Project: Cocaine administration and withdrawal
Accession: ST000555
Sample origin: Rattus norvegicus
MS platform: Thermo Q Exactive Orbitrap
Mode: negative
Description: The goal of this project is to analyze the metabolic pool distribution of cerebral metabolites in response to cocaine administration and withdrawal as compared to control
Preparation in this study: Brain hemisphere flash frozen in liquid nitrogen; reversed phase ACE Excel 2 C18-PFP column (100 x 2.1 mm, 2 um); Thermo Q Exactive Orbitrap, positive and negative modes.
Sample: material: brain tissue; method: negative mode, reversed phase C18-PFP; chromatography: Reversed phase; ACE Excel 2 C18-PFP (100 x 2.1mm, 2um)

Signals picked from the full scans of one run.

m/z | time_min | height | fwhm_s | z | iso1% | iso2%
442.0 | 0.68 | 3.7e4 | 3 | - | - | -
358.9 | 0.69 | 3.3e5 | 2 | 1 | 19 | -
161.1 | 0.69 | 1.5e5 | 3 | - | - | -
113.1 | 0.69 | 1.3e5 | 2 | 1 | 16 | 9
396.9 | 0.69 | 9.5e4 | 2 | - | - | -
250.1 | 0.69 | 8.1e4 | 2 | - | - | -
403.0 | 0.69 | 5.5e4 | 2 | - | - | -
280.1 | 0.69 | 5.4e4 | 2 | - | - | -
130.0 | 0.69 | 4.4e4 | 2 | - | - | -
164.0 | 0.70 | 3.3e5 | 2 | 1 | 13 | -
344.0 | 0.70 | 2.6e5 | 2 | 1 | 15 | 20
351.1 | 0.70 | 1.5e5 | 2 | - | - | -
87.0 | 0.70 | 8.1e4 | 2 | - | - | -
155.0 | 0.70 | 4.5e5 | 2 | 1 | 9 | 7
128.0 | 0.70 | 4.2e5 | 2 | - | - | -
376.1 | 0.70 | 1.7e5 | 2 | - | - | -
308.1 | 0.70 | 1.3e5 | 2 | 1 | 16 | 19
315.1 | 0.70 | 8.0e4 | 2 | - | - | -
353.1 | 0.70 | 6.7e4 | 2 | - | - | -
347.1 | 0.70 | 6.4e4 | 2 | 1 | 31 | -
385.1 | 0.70 | 4.8e4 | 2 | - | - | -
173.1 | 0.71 | 3.4e5 | 2 | 1 | 8 | 21
357.1 | 0.72 | 7.9e4 | 1 | - | - | -
669.8 | 0.72 | 5.3e4 | 2 | 1 | 56 | -
676.8 | 0.72 | 4.1e4 | 3 | - | - | -
544.0 | 0.72 | 3.6e4 | 2 | - | - | -
167.0 | 0.72 | 5.6e6 | 2 | 1 | 6 | 1
335.0 | 0.72 | 1.2e6 | 2 | 1 | 13 | 2
515.1 | 0.72 | 5.3e4 | 4 | - | - | -
91.0 | 0.73 | 2.6e6 | 2 | 1 | 3 | -
154.0 | 0.74 | 5.8e5 | 3 | - | - | -
135.0 | 0.74 | 2.3e5 | 2 | 1 | 5 | 5
509.0 | 0.74 | 2.1e5 | 3 | 1 | 29 | -
953.9 | 0.74 | 7.0e4 | 2 | 1 | 33 | 18
779.7 | 0.74 | 6.7e4 | 2 | 1 | 47 | -
438.0 | 0.74 | 5.5e4 | 2 | 1 | 31 | -
773.9 | 0.74 | 5.5e4 | 3 | 1 | 35 | 14
183.0 | 0.74 | 5.1e4 | 2 | - | - | -
708.8 | 0.74 | 4.5e4 | 3 | - | - | -
598.9 | 0.74 | 4.0e4 | 2 | - | - | -
882.9 | 0.74 | 3.8e4 | 2 | - | - | -
496.0 | 0.74 | 1.3e5 | 3 | 1 | 25 | 7
612.0 | 0.74 | 1.1e5 | 2 | 1 | 30 | 9
715.0 | 0.74 | 7.1e4 | 2 | 1 | 30 | -
341.0 | 0.75 | 4.2e5 | 3 | 1 | 13 | 4
682.9 | 0.75 | 1.6e5 | 2 | 1 | 27 | 10
161.0 | 0.75 | 1.3e5 | 3 | - | - | -
221.0 | 0.75 | 6.4e4 | 3 | - | - | -
785.9 | 0.75 | 6.2e4 | 2 | 1 | 42 | 12
889.0 | 0.75 | 4.7e4 | 2 | 1 | 50 | 15
323.1 | 0.75 | 4.7e4 | 3 | - | - | -
114.0 | 0.76 | 5.2e5 | 2 | 1 | 6 | -
375.0 | 0.76 | 8.3e4 | 2 | - | - | -
129.0 | 0.76 | 4.0e4 | 2 | - | - | -
166.0 | 0.77 | 9.1e4 | 2 | - | - | -
158.0 | 0.77 | 5.3e4 | 2 | - | - | -
347.1 | 0.77 | 4.3e4 | 2 | 1 | 12 | 5
408.0 | 0.80 | 5.0e4 | 2 | 1 | 22 | -
316.1 | 0.80 | 4.0e4 | 3 | 1 | 21 | -
160.0 | 0.80 | 3.8e4 | 2 | - | - | -
253.1 | 0.81 | 1.3e6 | 2 | 1 | 11 | 3
507.0 | 0.81 | 1.6e5 | 2 | 1 | 18 | 8
173.1 | 0.82 | 1.7e5 | 2 | - | - | -
427.0 | 0.82 | 1.2e5 | 2 | 1 | 24 | 5
677.1 | 0.83 | 8.9e4 | 2 | 1 | 30 | 9
503.1 | 0.84 | 7.8e5 | 4 | 1 | 20 | 6
341.0 | 0.84 | 3.7e4 | 3 | 1 | 16 | -
389.1 | 0.86 | 1.3e5 | 2 | 1 | 19 | 3
196.1 | 0.87 | 7.8e4 | 2 | - | - | -
197.1 | 0.87 | 5.3e4 | 2 | 1 | 11 | -
116.0 | 0.88 | 5.3e5 | 2 | 1 | 6 | 1
222.1 | 0.89 | 5.0e4 | 2 | 1 | 12 | 7
179.0 | 0.90 | 1.7e5 | 2 | 1 | 9 | -
304.0 | 0.91 | 1.3e5 | 3 | 1 | 15 | 6
151.0 | 0.92 | 6.6e5 | 2 | 1 | 7 | 1
235.1 | 0.92 | 3.9e4 | 2 | - | - | -
817.0 | 0.93 | 8.9e4 | 2 | 1 | 29 | 11
665.0 | 0.94 | 6.7e5 | 2 | 1 | 26 | 7
415.2 | 0.97 | 1.1e5 | 4 | - | - | -
190.0 | 0.98 | 5.3e4 | 2 | 1 | 10 | -
665.0 | 1.01 | 4.5e5 | 3 | 1 | 28 | 7
283.1 | 1.01 | 6.3e4 | 2 | 1 | 12 | 3
201.1 | 1.01 | 3.6e4 | 4 | 1 | 10 | -
305.0 | 1.03 | 8.7e4 | 2 | 1 | 12 | 2
226.1 | 1.03 | 5.0e4 | 2 | 1 | 13 | -
181.0 | 1.04 | 1.4e5 | 2 | 1 | 8 | -
111.0 | 1.04 | 5.8e4 | 2 | - | - | -
243.1 | 1.05 | 6.4e4 | 3 | 1 | 14 | -
366.1 | 1.05 | 5.1e4 | 3 | 1 | 22 | -
151.0 | 1.08 | 5.7e5 | 2 | 1 | 13 | 6
148.0 | 1.09 | 1.7e5 | 3 | 1 | 9 | -
979.1 | 1.09 | 1.2e5 | 3 | 1 | 38 | 25
349.2 | 1.09 | 8.7e4 | 3 | 1 | 18 | 3
976.0 | 1.10 | 8.2e4 | 2 | 1 | 31 | -
357.0 | 1.11 | 5.4e4 | 4 | 1 | 16 | 11
122.0 | 1.13 | 6.0e4 | 2 | 1 | 9 | 3
377.1 | 1.13 | 5.6e4 | 2 | - | - | -
755.1 | 1.14 | 1.4e5 | 3 | 1 | 39 | 9
827.1 | 1.15 | 1.0e6 | 2 | 1 | 30 | 10
183.0 | 1.15 | 6.2e4 | 5 | - | - | -
165.0 | 1.15 | 4.1e4 | 6 | 1 | 12 | -
299.1 | 1.18 | 4.8e4 | 2 | 1 | 11 | -
346.0 | 1.20 | 8.1e4 | 2 | 1 | 15 | 2
168.0 | 1.24 | 7.0e4 | 2 | 1 | 11 | -
962.9 | 1.24 | 5.2e4 | 3 | 1 | 36 | 14
135.0 | 1.25 | 6.9e4 | 3 | 1 | 8 | -
989.1 | 1.30 | 1.1e6 | 4 | 1 | 38 | 14
223.1 | 1.31 | 4.5e4 | 2 | 1 | 12 | -
242.0 | 1.32 | 1.7e5 | 2 | 1 | 13 | 3
236.0 | 1.38 | 9.5e4 | 2 | 1 | 14 | -
130.0 | 1.39 | 6.4e5 | 2 | 1 | 8 | 1
818.4 | 1.39 | 3.8e5 | 2 | 1 | 26 | 4
737.3 | 1.39 | 1.6e5 | 1 | - | - | -
344.1 | 1.39 | 4.4e4 | 1 | 1 | 22 | -
900.1 | 1.39 | 2.2e5 | 1 | - | - | -
899.4 | 1.40 | 2.9e5 | 2 | - | - | -
278.0 | 1.40 | 2.7e5 | 2 | 1 | 12 | 3
980.4 | 1.40 | 2.5e5 | 2 | 1 | 46 | 3
557.0 | 1.40 | 1.8e5 | 2 | 1 | 23 | 9
318.1 | 1.41 | 9.4e4 | 2 | 1 | 16 | 9
521.9 | 1.42 | 1.9e5 | 2 | 1 | 21 | 5
194.0 | 1.42 | 3.7e4 | 2 | 1 | 15 | 6
243.0 | 1.43 | 1.1e6 | 2 | 1 | 11 | 3
111.0 | 1.43 | 6.4e5 | 2 | - | - | -
486.9 | 1.43 | 5.1e5 | 2 | 1 | 22 | 6
587.9 | 1.43 | 9.5e4 | 1 | 1 | 23 | 5
344.1 | 1.43 | 7.1e4 | 2 | 1 | 19 | -
133.0 | 1.44 | 7.7e5 | 2 | 1 | 7 | 1
393.1 | 1.44 | 1.0e5 | 1 | 1 | 17 | 14
377.0 | 1.44 | 6.1e4 | 1 | 1 | 18 | 5
179.1 | 1.44 | 7.4e4 | 2 | 1 | 14 | -
374.0 | 1.44 | 7.1e4 | 2 | 1 | 21 | -
423.0 | 1.44 | 4.6e4 | 2 | 1 | 33 | 10
130.0 | 1.45 | 1.0e6 | 2 | 1 | 8 | -
553.8 | 1.45 | 6.6e4 | 1 | 1 | 16 | 15
381.1 | 1.45 | 4.7e4 | 2 | 1 | 19 | 6
648.5 | 1.45 | 3.7e4 | 4 | - | - | -
310.0 | 1.46 | 8.5e4 | 2 | 1 | 11 | 7
462.0 | 1.46 | 6.2e4 | 1 | 1 | 21 | 5
218.1 | 1.46 | 1.9e6 | 2 | 1 | 10 | 2
437.0 | 1.46 | 4.4e5 | 2 | 1 | 20 | 4
232.0 | 1.48 | 5.8e4 | 2 | 1 | 11 | 6
384.2 | 1.49 | 7.4e4 | 2 | 1 | 14 | -
204.1 | 1.49 | 5.9e4 | 2 | 1 | 20 | -
501.3 | 1.49 | 3.7e4 | 2 | 1 | 23 | -
247.1 | 1.50 | 7.4e4 | 2 | 1 | 13 | 9
443.2 | 1.51 | 2.4e5 | 2 | 1 | 24 | 5
314.1 | 1.52 | 5.8e4 | 2 | 1 | 21 | -
216.1 | 1.53 | 4.9e4 | 2 | 1 | 11 | -
405.2 | 1.56 | 3.0e5 | 2 | 1 | 16 | 4
811.0 | 1.56 | 5.5e4 | 2 | 1 | 33 | 10
673.1 | 1.56 | 1.4e5 | 2 | 1 | 32 | 7
267.1 | 1.57 | 2.2e6 | 2 | 1 | 12 | 2
534.9 | 1.57 | 3.6e5 | 2 | 1 | 21 | 5
802.8 | 1.57 | 2.5e5 | 2 | - | - | -
275.2 | 1.57 | 1.2e5 | 2 | 1 | 15 | 4
135.0 | 1.57 | 4.2e4 | 2 | 1 | 10 | -
429.2 | 1.59 | 6.3e4 | 2 | 1 | 20 | -
697.0 | 1.59 | 4.8e4 | 2 | 1 | 28 | 8
283.1 | 1.59 | 1.9e5 | 3 | 1 | 13 | 2
380.2 | 1.60 | 1.5e5 | 2 | 1 | 17 | 5
282.1 | 1.62 | 7.2e5 | 2 | - | - | -
565.0 | 1.62 | 9.0e4 | 2 | 1 | 22 | -
412.1 | 1.62 | 7.5e4 | 2 | 1 | 26 | 10
847.9 | 1.62 | 7.0e4 | 2 | 1 | 39 | 13
170.0 | 1.62 | 6.6e4 | 2 | - | - | -
203.0 | 1.62 | 7.4e4 | 2 | 1 | 11 | 8
344.0 | 1.66 | 5.6e4 | 2 | 1 | 20 | 5
274.1 | 1.68 | 1.0e5 | 2 | 1 | 13 | -
210.1 | 1.68 | 8.7e4 | 2 | 1 | 15 | 3
157.1 | 1.69 | 3.8e4 | 2 | - | - | -
176.1 | 1.69 | 5.8e4 | 3 | 1 | 10 | -
369.2 | 1.72 | 1.6e5 | 2 | 1 | 20 | 4
314.0 | 1.72 | 5.8e4 | 2 | 1 | 21 | -
410.2 | 1.76 | 5.7e4 | 2 | 1 | 21 | -
416.2 | 1.77 | 1.1e5 | 2 | 1 | 23 | 14
279.1 | 1.77 | 6.0e4 | 2 | 1 | 20 | -
426.2 | 1.78 | 5.8e4 | 2 | 1 | 20 | 7
208.1 | 1.78 | 4.7e4 | 3 | 1 | 15 | -
369.2 | 1.80 | 1.7e5 | 2 | 1 | 20 | 3
202.1 | 1.81 | 5.7e4 | 2 | 1 | 9 | -
585.0 | 1.82 | 5.8e5 | 2 | 1 | 23 | 7
292.1 | 1.82 | 5.0e5 | 2 | 1 | 13 | 2
207.1 | 1.82 | 9.0e4 | 2 | - | - | -
584.4 | 1.82 | 5.8e4 | 3 | - | - | -
607.2 | 1.82 | 4.1e4 | 3 | 1 | 25 | -
281.2 | 1.83 | 6.4e4 | 2 | 1 | 13 | -
233.0 | 1.84 | 2.7e5 | 2 | 1 | 10 | 6
243.1 | 1.84 | 4.4e4 | 2 | 1 | 15 | -
296.1 | 1.86 | 1.4e5 | 2 | 1 | 15 | -
364.2 | 1.86 | 1.0e5 | 2 | 1 | 18 | 8
411.1 | 1.89 | 6.0e4 | 2 | 1 | 25 | -
453.3 | 1.91 | 6.1e4 | 2 | 1 | 27 | 7
220.1 | 1.92 | 5.6e4 | 2 | 1 | 14 | -
172.1 | 1.93 | 1.0e6 | 2 | 1 | 10 | 1
249.1 | 1.93 | 7.5e4 | 2 | 1 | 15 | -
188.0 | 1.94 | 2.0e5 | 2 | 1 | 10 | 3
171.2 | 1.94 | 8.2e4 | 2 | - | - | -
549.2 | 1.94 | 6.5e4 | 2 | 1 | 26 | -
368.2 | 1.95 | 4.0e4 | 2 | - | - | -
